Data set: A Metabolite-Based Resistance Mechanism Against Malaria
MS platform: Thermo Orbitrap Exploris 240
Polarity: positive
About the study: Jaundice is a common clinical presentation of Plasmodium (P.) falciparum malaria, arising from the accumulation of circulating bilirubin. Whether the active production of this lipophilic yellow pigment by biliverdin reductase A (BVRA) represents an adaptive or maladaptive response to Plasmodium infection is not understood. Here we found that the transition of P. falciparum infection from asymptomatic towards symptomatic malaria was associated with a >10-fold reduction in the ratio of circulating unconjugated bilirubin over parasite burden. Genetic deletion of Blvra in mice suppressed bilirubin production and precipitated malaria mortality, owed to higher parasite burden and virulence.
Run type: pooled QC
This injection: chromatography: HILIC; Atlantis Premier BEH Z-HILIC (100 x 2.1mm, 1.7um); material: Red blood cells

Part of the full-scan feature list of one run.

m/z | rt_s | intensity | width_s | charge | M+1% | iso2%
154.0860 | 55 | 1.2e5 | 8 | - | - | -
316.2113 | 56 | 5.0e5 | 6 | - | - | -
363.1545 | 56 | 4.8e5 | 5 | - | - | -
494.3598 | 56 | 4.7e5 | 3 | - | - | -
170.1173 | 56 | 4.7e5 | 4 | - | - | -
358.2067 | 56 | 4.6e5 | 3 | - | - | -
287.0803 | 56 | 4.5e5 | 4 | - | - | -
260.1852 | 56 | 4.3e5 | 3 | - | - | -
580.3600 | 56 | 4.1e5 | 3 | - | - | -
391.1493 | 56 | 3.9e5 | 4 | - | - | -
636.4224 | 56 | 3.9e5 | 4 | - | - | -
188.1278 | 56 | 3.6e5 | 4 | - | - | -
622.4069 | 56 | 3.5e5 | 4 | 1 | 37 | -
347.1231 | 56 | 3.3e5 | 3 | - | - | -
212.1642 | 56 | 3.2e5 | 5 | - | - | -
139.1228 | 56 | 3.2e5 | 4 | - | - | -
228.2319 | 56 | 3.2e5 | 4 | - | - | -
666.4330 | 56 | 2.9e5 | 3 | 1 | 48 | -
701.5578 | 56 | 2.8e5 | 4 | 1 | 45 | -
200.0914 | 56 | 2.7e5 | 3 | - | - | -
440.3363 | 56 | 2.7e5 | 4 | - | - | -
122.0962 | 56 | 2.5e5 | 5 | - | - | -
238.1645 | 56 | 2.5e5 | 6 | - | - | -
584.3552 | 56 | 2.4e5 | 3 | - | - | -
562.3419 | 56 | 2.4e5 | 3 | - | - | -
230.1020 | 56 | 2.2e5 | 3 | - | - | -
381.1651 | 56 | 2.1e5 | 4 | - | - | -
606.3688 | 56 | 2.1e5 | 4 | - | - | -
328.2325 | 56 | 1.8e5 | 6 | - | - | -
540.3294 | 56 | 1.7e5 | 3 | 2 | 46 | -
182.9848 | 56 | 1.5e5 | 6 | - | - | -
272.1852 | 56 | 1.4e5 | 9 | - | - | -
246.0969 | 56 | 1.4e5 | 7 | - | - | -
175.0962 | 56 | 1.3e5 | 4 | - | - | -
650.3945 | 56 | 1.3e5 | 5 | - | - | -
222.1485 | 56 | 1.1e5 | 4 | - | - | -
694.9226 | 56 | 1.0e5 | 4 | - | - | -
672.4074 | 56 | 9.0e4 | 6 | 2 | 127 | -
146.9801 | 56 | 8.9e4 | 5 | - | - | -
186.9807 | 57 | 4.7e5 | 7 | - | - | -
190.9791 | 57 | 3.9e5 | 4 | - | - | -
89.0595 | 57 | 3.7e5 | 4 | - | - | -
133.0857 | 57 | 3.2e5 | 4 | - | - | -
177.1118 | 57 | 3.1e5 | 4 | - | - | -
184.1441 | 57 | 2.3e5 | 3 | - | - | -
192.9760 | 57 | 2.3e5 | 3 | - | - | -
298.0964 | 57 | 2.2e5 | 3 | - | - | -
125.1071 | 57 | 2.2e5 | 6 | - | - | -
261.1114 | 57 | 2.2e5 | 4 | - | - | -
243.2791 | 57 | 2.2e5 | 4 | - | - | -
144.9566 | 57 | 1.8e5 | 6 | - | - | -
174.0547 | 57 | 1.5e5 | 3 | - | - | -
628.3817 | 57 | 1.2e5 | 5 | 2 | 75 | -
125.9860 | 57 | 1.2e5 | 4 | - | - | -
178.1223 | 57 | 1.1e5 | 7 | - | - | -
202.1420 | 57 | 1.1e5 | 4 | - | - | -
223.9881 | 57 | 8.1e4 | 12 | - | - | -
168.1228 | 58 | 3.4e5 | 8 | - | - | -
100.1119 | 58 | 3.1e5 | 9 | - | - | -
189.0521 | 58 | 2.5e5 | 6 | - | - | -
139.9877 | 58 | 9.8e4 | 6 | - | - | -
293.1492 | 58 | 9.0e4 | 4 | - | - | -
208.1328 | 58 | 7.1e4 | 6 | - | - | -
140.9955 | 58 | 6.6e4 | 7 | - | - | -
299.0804 | 58 | 6.2e4 | 3 | - | - | -
170.1285 | 58 | 5.9e4 | 3 | - | - | -
162.9672 | 58 | 4.9e4 | 6 | - | - | -
118.0861 | 59 | 2.7e5 | 17 | - | - | -
97.0758 | 59 | 2.6e5 | 12 | - | - | -
86.0962 | 59 | 7.5e4 | 11 | - | - | -
131.1177 | 59 | 5.8e4 | 17 | - | - | -
73.0759 | 59 | 5.3e4 | 16 | - | - | -
104.1068 | 59 | 5.2e4 | 11 | - | - | -
69.0446 | 60 | 6.8e4 | 20 | - | - | -
221.1695 | 60 | 4.0e4 | 8 | - | - | -
134.1174 | 60 | 3.8e4 | 12 | - | - | -
721.5056 | 60 | 3.7e4 | 16 | - | - | -
139.0500 | 61 | 4.3e4 | 16 | - | - | -
115.0864 | 61 | 4.2e4 | 17 | - | - | -
243.1826 | 62 | 6.9e4 | 10 | - | - | -
172.9767 | 62 | 4.2e4 | 5 | - | - | -
232.1540 | 62 | 1.7e5 | 10 | 1 | 11 | -
90.0911 | 62 | 1.3e5 | 19 | - | - | -
196.1540 | 64 | 1.6e5 | 16 | - | - | -
240.1610 | 64 | 9.4e4 | 17 | - | - | -
388.3165 | 64 | 6.7e4 | 20 | - | - | -
123.0551 | 65 | 4.7e5 | 10 | 1 | 7 | -
175.0863 | 66 | 1.8e5 | 15 | 1 | 13 | -
81.0168 | 68 | 3.6e5 | 6 | - | - | -
168.0653 | 69 | 5.3e4 | 27 | - | - | -
374.3008 | 70 | 4.7e4 | 19 | - | - | -
115.1228 | 73 | 9.1e4 | 21 | - | - | -
460.2685 | 74 | 4.4e4 | 15 | 1 | 26 | -
111.0915 | 74 | 4.1e5 | 8 | - | - | -
113.1071 | 74 | 1.5e5 | 33 | - | - | -
375.3212 | 75 | 3.0e5 | 21 | 1 | 25 | 7
273.2534 | 75 | 3.8e4 | 19 | - | - | -
259.1227 | 77 | 5.1e4 | 33 | - | - | -
570.4565 | 78 | 7.6e4 | 252 | - | - | -
483.4077 | 78 | 4.6e4 | 121 | - | - | -
708.5103 | 79 | 4.3e5 | 21 | 1 | 49 | 12
279.0930 | 79 | 4.5e4 | 32 | - | - | -
298.2736 | 79 | 4.2e4 | 27 | - | - | -
368.2638 | 79 | 3.7e4 | 20 | - | - | -
364.3416 | 80 | 1.0e5 | 30 | 1 | 22 | -
74.0972 | 80 | 9.2e4 | 8 | - | - | -
343.3314 | 80 | 8.9e4 | 22 | 1 | 23 | -
625.1773 | 80 | 5.1e4 | 14 | 1 | 28 | -
392.2637 | 80 | 4.0e4 | 30 | - | - | -
184.1806 | 80 | 3.7e4 | 30 | - | - | -
144.9819 | 82 | 2.3e5 | 11 | - | - | -
75.0996 | 82 | 1.9e5 | 14 | - | - | -
253.2635 | 82 | 1.4e5 | 22 | 1 | 18 | -
256.2996 | 82 | 6.1e4 | 17 | - | - | -
378.3572 | 82 | 5.3e4 | 22 | - | - | -
338.2532 | 82 | 4.7e4 | 25 | - | - | -
301.1179 | 82 | 4.4e4 | 6 | - | - | -
74.0976 | 82 | 4.4e4 | 19 | - | - | -
332.3438 | 82 | 3.6e4 | 12 | - | - | -
310.2219 | 83 | 1.3e5 | 6 | - | - | -
228.2682 | 83 | 1.2e5 | 17 | - | - | -
520.3317 | 83 | 8.8e4 | 15 | - | - | -
265.1643 | 83 | 4.3e4 | 5 | - | - | -
364.2325 | 83 | 4.3e4 | 21 | - | - | -
332.2064 | 83 | 4.2e4 | 19 | - | - | -
348.2376 | 83 | 3.8e4 | 25 | - | - | -
287.1461 | 83 | 3.6e4 | 7 | - | - | -
146.9801 | 84 | 1.3e5 | 9 | - | - | -
360.3619 | 84 | 9.5e4 | 226 | 1 | 39 | -
322.2583 | 84 | 5.7e4 | 24 | - | - | -
448.3625 | 84 | 5.4e4 | 14 | - | - | -
326.3776 | 84 | 5.3e4 | 40 | - | - | -
281.2947 | 84 | 5.1e4 | 19 | - | - | -
608.3842 | 84 | 4.8e4 | 14 | - | - | -
209.1380 | 84 | 4.0e4 | 39 | - | - | -
344.2274 | 85 | 4.3e5 | 7 | 1 | 15 | 11
388.2535 | 85 | 2.7e5 | 14 | 1 | 18 | -
432.2796 | 85 | 2.2e5 | 10 | 1 | 21 | -
352.2324 | 85 | 1.0e5 | 22 | - | - | -
354.2481 | 85 | 7.2e4 | 5 | - | - | -
326.2168 | 85 | 4.0e4 | 9 | - | - | -
393.1651 | 86 | 4.0e5 | 5 | 1 | 18 | -
619.1626 | 86 | 3.8e5 | 5 | 1 | 38 | -
386.3259 | 86 | 3.5e5 | 3 | - | - | -
283.1747 | 86 | 3.4e5 | 5 | 1 | 11 | -
198.0758 | 86 | 2.4e5 | 3 | - | - | -
328.2325 | 86 | 2.0e5 | 5 | 1 | 14 | -
287.0803 | 86 | 2.0e5 | 136 | - | - | -
333.1440 | 86 | 1.3e5 | 6 | 1 | 26 | -
476.3058 | 86 | 1.3e5 | 14 | 1 | 24 | 19
296.2062 | 86 | 9.0e4 | 6 | - | - | -
269.2584 | 86 | 7.7e4 | 6 | - | - | -
181.1697 | 86 | 6.7e4 | 4 | - | - | -
372.2585 | 86 | 5.9e4 | 6 | - | - | -
318.1905 | 86 | 5.6e4 | 21 | - | - | -
422.3834 | 86 | 5.4e4 | 22 | - | - | -
681.4824 | 86 | 5.2e4 | 20 | - | - | -
360.2375 | 86 | 4.5e4 | 21 | - | - | -
195.1852 | 86 | 4.4e4 | 7 | - | - | -
299.2689 | 86 | 4.2e4 | 4 | - | - | -
436.3990 | 86 | 3.9e4 | 19 | - | - | -
296.1698 | 86 | 3.7e4 | 6 | - | - | -
297.2896 | 86 | 3.6e4 | 10 | - | - | -
372.3102 | 87 | 4.7e5 | 5 | - | - | -
274.2737 | 87 | 4.6e5 | 5 | 1 | 16 | -
170.1173 | 87 | 4.2e5 | 4 | - | - | -
167.1540 | 87 | 3.4e5 | 7 | 1 | 13 | -
188.1278 | 87 | 2.6e5 | 4 | - | - | -
261.1304 | 87 | 2.4e5 | 4 | - | - | -
315.1335 | 87 | 2.4e5 | 5 | 1 | 17 | -
277.1043 | 87 | 2.1e5 | 4 | - | - | -
318.2997 | 87 | 1.9e5 | 3 | - | - | -
210.1098 | 87 | 1.6e5 | 3 | - | - | -
214.2526 | 87 | 1.2e5 | 11 | - | - | -
328.2131 | 87 | 8.0e4 | 6 | - | - | -
230.2475 | 87 | 6.9e4 | 7 | - | - | -
370.2945 | 87 | 6.3e4 | 6 | - | - | -
200.2370 | 87 | 5.8e4 | 4 | - | - | -
228.0863 | 87 | 5.6e4 | 6 | - | - | -
233.0950 | 87 | 4.1e4 | 7 | - | - | -
157.1696 | 87 | 4.0e4 | 6 | - | - | -
187.1261 | 87 | 3.7e4 | 32 | - | - | -
664.1598 | 87 | 9.3e4 | 21 | - | - | -
81.0252 | 87 | 8.3e4 | 14 | - | - | -
393.3385 | 87 | 5.7e4 | 33 | - | - | -
232.1540 | 87 | 5.0e4 | 5 | - | - | -
335.1188 | 87 | 4.8e4 | 4 | - | - | -
284.1871 | 88 | 4.4e5 | 4 | - | - | -
212.1489 | 88 | 3.8e5 | 4 | - | - | -
68.4642 | 88 | 3.8e5 | 3 | - | - | -
217.1043 | 88 | 3.5e5 | 5 | - | - | -
233.0782 | 88 | 2.5e5 | 5 | - | - | -
89.0595 | 88 | 1.1e5 | 6 | - | - | -
283.1906 | 88 | 1.1e5 | 4 | - | - | -
133.0857 | 88 | 9.4e4 | 9 | - | - | -
177.1118 | 88 | 8.2e4 | 6 | - | - | -
261.1112 | 88 | 7.3e4 | 4 | - | - | -
186.2213 | 89 | 3.0e5 | 5 | - | - | -
182.1900 | 89 | 8.0e4 | 7 | - | - | -
326.2530 | 89 | 5.2e4 | 38 | - | - | -
675.1372 | 89 | 4.3e4 | 6 | - | - | -
469.3920 | 89 | 4.0e4 | 22 | - | - | -
243.2063 | 89 | 3.9e4 | 17 | - | - | -
408.2587 | 89 | 3.7e4 | 18 | - | - | -
697.2101 | 90 | 3.2e5 | 5 | 1 | 36 | 26
391.1493 | 90 | 2.0e5 | 7 | 1 | 22 | -
438.3781 | 90 | 1.6e5 | 232 | 1 | 27 | -
690.1084 | 90 | 1.4e5 | 45 | 1 | 36 | 36
298.1856 | 90 | 5.6e4 | 13 | - | - | -
77.1325 | 91 | 1.8e5 | 4 | - | - | -
408.3678 | 91 | 1.1e5 | 28 | - | - | -
288.2165 | 91 | 1.0e5 | 4 | - | - | -
384.2950 | 91 | 9.8e4 | 40 | - | - | -
404.3113 | 91 | 7.0e4 | 5 | - | - | -
540.4462 | 91 | 5.9e4 | 26 | - | - | -
325.2480 | 91 | 5.0e4 | 23 | - | - | -
571.4600 | 91 | 4.3e4 | 28 | - | - | -
392.3729 | 91 | 4.1e4 | 23 | - | - | -
356.2791 | 91 | 3.6e4 | 33 | - | - | -
130.0860 | 91 | 3.6e4 | 6 | - | - | -
76.0391 | 92 | 5.0e5 | 16 | - | - | -
819.2905 | 92 | 4.0e5 | 4 | - | - | -
661.2334 | 92 | 2.9e5 | 6 | 1 | 37 | -
652.1479 | 92 | 2.1e5 | 52 | - | - | -
653.1397 | 92 | 1.4e5 | 51 | 1 | 33 | -
452.3939 | 92 | 1.2e5 | 39 | - | - | -
705.2427 | 92 | 9.3e4 | 4 | - | - | -
614.4822 | 92 | 8.0e4 | 19 | - | - | -
229.1988 | 92 | 3.8e4 | 15 | - | - | -
661.1733 | 93 | 2.4e5 | 15 | 1 | 47 | -
803.2960 | 93 | 2.0e5 | 6 | 1 | 44 | -
341.2429 | 93 | 1.9e5 | 6 | - | - | -
68.6873 | 93 | 1.6e5 | 10 | - | - | -
68.2426 | 93 | 1.6e5 | 6 | - | - | -
394.3523 | 93 | 1.6e5 | 30 | - | - | -
526.4304 | 93 | 1.1e5 | 218 | - | - | -
779.1333 | 93 | 1.1e5 | 4 | 1 | 48 | -
698.0898 | 93 | 1.0e5 | 5 | - | - | -
496.4199 | 93 | 9.9e4 | 70 | - | - | -
674.2164 | 93 | 7.6e4 | 8 | - | - | -
584.4719 | 93 | 6.6e4 | 11 | - | - | -
154.2954 | 93 | 5.1e4 | 7 | - | - | -
73.0229 | 93 | 3.8e4 | 11 | - | - | -
363.1181 | 94 | 3.7e5 | 4 | - | - | -
617.2117 | 94 | 2.3e5 | 11 | - | - | -
286.2009 | 94 | 2.2e5 | 3 | - | - | -
77.2441 | 94 | 2.0e5 | 6 | - | - | -
450.3207 | 94 | 2.0e5 | 5 | - | - | -
154.0451 | 94 | 1.6e5 | 12 | - | - | -
482.4043 | 94 | 1.4e5 | 243 | - | - | -
380.3365 | 94 | 1.2e5 | 159 | - | - | -
301.9570 | 94 | 1.1e5 | 8 | - | - | -
655.2069 | 94 | 1.1e5 | 11 | - | - | -
407.1441 | 94 | 1.0e5 | 5 | - | - | -
721.2360 | 94 | 7.2e4 | 7 | - | - | -
698.1418 | 94 | 6.6e4 | 15 | - | - | -
442.3367 | 94 | 5.4e4 | 34 | - | - | -
154.0433 | 94 | 5.0e4 | 14 | - | - | -
735.2696 | 94 | 4.9e4 | 7 | - | - | -
272.1853 | 94 | 4.9e4 | 6 | - | - | -
633.1772 | 94 | 4.3e4 | 18 | - | - | -
490.2847 | 94 | 4.1e4 | 7 | - | - | -
370.2793 | 94 | 4.1e4 | 22 | - | - | -
480.3438 | 95 | 5.1e5 | 3 | - | - | -
124.0584 | 95 | 4.8e5 | 5 | - | - | -
697.1896 | 95 | 3.6e5 | 5 | 1 | 32 | -
260.1125 | 95 | 3.6e5 | 5 | - | - | -
120.0475 | 95 | 3.5e5 | 4 | - | - | -
510.3541 | 95 | 3.5e5 | 4 | - | - | -
703.5735 | 95 | 3.5e5 | 5 | 1 | 56 | -
139.1228 | 95 | 3.1e5 | 5 | - | - | -
173.0781 | 95 | 3.1e5 | 3 | - | - | -
482.3596 | 95 | 3.0e5 | 4 | - | - | -
261.1229 | 95 | 2.8e5 | 3 | - | - | -
452.3127 | 95 | 2.7e5 | 3 | - | - | -
202.1799 | 95 | 2.6e5 | 5 | - | - | -
520.3392 | 95 | 2.4e5 | 4 | - | - | -
379.1494 | 95 | 2.0e5 | 4 | - | - | -
200.0914 | 95 | 1.8e5 | 4 | - | - | -
316.2112 | 95 | 1.6e5 | 6 | - | - | -
594.3754 | 95 | 1.5e5 | 6 | - | - | -
222.9705 | 95 | 1.4e5 | 6 | - | - | -
62.0183 | 95 | 1.3e5 | 4 | - | - | -
494.3593 | 95 | 1.2e5 | 3 | - | - | -
166.0860 | 95 | 1.0e5 | 4 | - | - | -
354.3111 | 95 | 1.0e5 | 3 | - | - | -
144.1381 | 95 | 9.9e4 | 4 | - | - | -
556.4410 | 95 | 8.7e4 | 200 | - | - | -
544.2281 | 95 | 8.5e4 | 6 | - | - | -
288.2529 | 95 | 7.1e4 | 27 | - | - | -
452.3211 | 95 | 6.3e4 | 59 | - | - | -
758.2203 | 95 | 6.2e4 | 33 | 1 | 68 | -
214.1803 | 95 | 4.9e4 | 13 | - | - | -
487.3514 | 96 | 3.0e5 | 4 | 1 | 24 | -
482.3231 | 96 | 2.2e5 | 3 | - | - | -
468.3437 | 96 | 1.6e5 | 4 | - | - | -
68.5752 | 96 | 1.2e5 | 10 | - | - | -
510.3906 | 96 | 1.1e5 | 4 | - | - | -
128.1431 | 96 | 9.7e4 | 6 | - | - | -
244.1903 | 96 | 6.9e4 | 27 | - | - | -
600.4668 | 96 | 5.4e4 | 45 | - | - | -
704.1535 | 96 | 4.4e4 | 8 | - | - | -
178.1223 | 97 | 4.2e5 | 4 | - | - | -
184.9852 | 97 | 3.5e5 | 23 | - | - | -
168.0651 | 97 | 2.4e5 | 4 | - | - | -
184.1692 | 97 | 2.1e5 | 3 | - | - | -
675.2116 | 97 | 1.4e5 | 17 | 3 | 112 | -
512.4148 | 97 | 1.0e5 | 242 | - | - | -
223.9880 | 97 | 6.8e4 | 66 | - | - | -
294.2270 | 97 | 5.1e4 | 156 | - | - | -
676.2149 | 97 | 5.0e4 | 27 | - | - | -
212.1641 | 97 | 4.6e4 | 16 | - | - | -
706.2185 | 98 | 2.1e5 | 15 | 1 | 33 | -
194.1171 | 98 | 1.6e5 | 6 | - | - | -
660.2121 | 98 | 1.1e5 | 19 | - | - | -
122.0962 | 98 | 1.0e5 | 208 | - | - | -
319.1219 | 98 | 6.8e4 | 4 | - | - | -
446.2589 | 98 | 5.4e4 | 9 | - | - | -
620.1659 | 98 | 4.0e4 | 8 | - | - | -
332.1381 | 98 | 3.9e4 | 14 | - | - | -
139.0497 | 99 | 2.6e5 | 4 | - | - | -
61.0476 | 99 | 1.7e5 | 13 | - | - | -
674.1339 | 99 | 1.6e5 | 36 | 1 | 42 | 44
660.1659 | 99 | 1.0e5 | 18 | - | - | -
682.1673 | 99 | 9.5e4 | 18 | - | - | -
616.1234 | 99 | 6.3e4 | 18 | - | - | -
662.2372 | 99 | 5.6e4 | 9 | - | - | -
172.1522 | 99 | 5.2e4 | 17 | - | - | -
330.2632 | 99 | 4.5e4 | 7 | - | - | -
651.1443 | 99 | 4.9e5 | 44 | - | - | -
146.1537 | 99 | 2.5e5 | 5 | - | - | -
293.1491 | 99 | 1.6e5 | 5 | - | - | -
186.9807 | 99 | 1.5e5 | 167 | - | - | -
306.1477 | 99 | 8.1e4 | 5 | - | - | -
654.1450 | 99 | 6.8e4 | 8 | - | - | -
702.1389 | 99 | 6.6e4 | 18 | - | - | -
180.1379 | 99 | 4.0e4 | 3 | - | - | -
616.2360 | 99 | 3.9e4 | 5 | - | - | -
124.0754 | 99 | 3.8e4 | 4 | - | - | -
84.0805 | 100 | 1.5e5 | 22 | - | - | -
121.0394 | 100 | 1.4e5 | 4 | - | - | -
217.1543 | 100 | 1.3e5 | 4 | - | - | -
720.2339 | 100 | 9.5e4 | 21 | - | - | -
691.1119 | 100 | 5.6e4 | 31 | - | - | -
684.2012 | 100 | 4.5e4 | 17 | - | - | -
665.1634 | 100 | 4.1e4 | 12 | - | - | -
100.0755 | 100 | 3.8e4 | 21 | - | - | -
334.2218 | 101 | 9.2e4 | 6 | - | - | -
183.0760 | 101 | 7.6e4 | 5 | - | - | -
654.1306 | 101 | 5.6e4 | 16 | - | - | -
174.1308 | 101 | 5.0e4 | 23 | - | - | -
302.2070 | 101 | 4.9e4 | 6 | - | - | -
706.1445 | 102 | 5.0e4 | 27 | - | - | -
658.5093 | 102 | 3.8e4 | 35 | - | - | -
215.1248 | 102 | 3.6e4 | 12 | - | - | -
195.1224 | 103 | 4.1e5 | 6 | - | - | -
163.0421 | 103 | 3.3e5 | 4 | - | - | -
194.1172 | 103 | 1.6e5 | 6 | - | - | -
321.0622 | 103 | 1.4e5 | 4 | - | - | -
188.1642 | 103 | 8.2e4 | 6 | - | - | -
343.1176 | 103 | 5.2e4 | 5 | - | - | -
145.0315 | 103 | 4.9e4 | 4 | - | - | -
807.2365 | 103 | 3.9e4 | 8 | - | - | -
101.0707 | 103 | 3.8e4 | 24 | - | - | -
402.2327 | 104 | 8.1e4 | 11 | - | - | -
337.0362 | 104 | 8.0e4 | 4 | - | - | -
143.0812 | 104 | 5.6e4 | 6 | - | - | -
72.0442 | 104 | 4.0e4 | 7 | - | - | -
835.2856 | 105 | 2.5e5 | 6 | 1 | 45 | 11
185.9830 | 106 | 2.8e5 | 26 | - | - | -
102.1275 | 106 | 2.7e5 | 22 | - | - | -
168.0601 | 106 | 8.9e4 | 7 | - | - | -
420.3312 | 106 | 6.8e4 | 22 | - | - | -
202.1071 | 106 | 3.8e4 | 6 | - | - | -
617.1360 | 106 | 3.7e4 | 12 | - | - | -
88.1118 | 108 | 6.8e4 | 8 | - | - | -
141.0656 | 108 | 5.0e4 | 5 | - | - | -
80.0247 | 109 | 3.6e5 | 6 | - | - | -
111.0914 | 109 | 2.5e5 | 9 | - | - | -
203.1386 | 109 | 4.7e4 | 6 | - | - | -
200.0913 | 110 | 8.1e4 | 11 | - | - | -
83.0602 | 111 | 2.5e5 | 12 | - | - | -
212.0721 | 111 | 2.3e5 | 16 | - | - | -
118.1224 | 111 | 1.2e5 | 7 | - | - | -
466.3155 | 111 | 6.1e4 | 11 | - | - | -
496.2005 | 111 | 4.0e4 | 23 | - | - | -
616.2090 | 112 | 1.9e5 | 10 | - | - | -
781.2381 | 112 | 7.5e4 | 10 | 1 | 40 | -
76.0391 | 112 | 3.4e5 | 12 | - | - | -
293.1491 | 112 | 2.0e5 | 7 | 1 | 17 | -
190.0471 | 112 | 6.7e4 | 14 | - | - | -
830.5106 | 112 | 3.9e4 | 8 | - | - | -
377.2284 | 112 | 3.6e4 | 65 | - | - | -
358.2066 | 113 | 1.0e5 | 14 | - | - | -
169.0623 | 113 | 6.6e4 | 13 | - | - | -
194.1172 | 114 | 2.0e5 | 12 | - | - | -
184.0965 | 114 | 1.4e5 | 10 | - | - | -
211.0757 | 114 | 6.4e4 | 11 | - | - | -
168.0715 | 114 | 4.3e4 | 14 | - | - | -
168.0615 | 115 | 7.8e4 | 6 | - | - | -
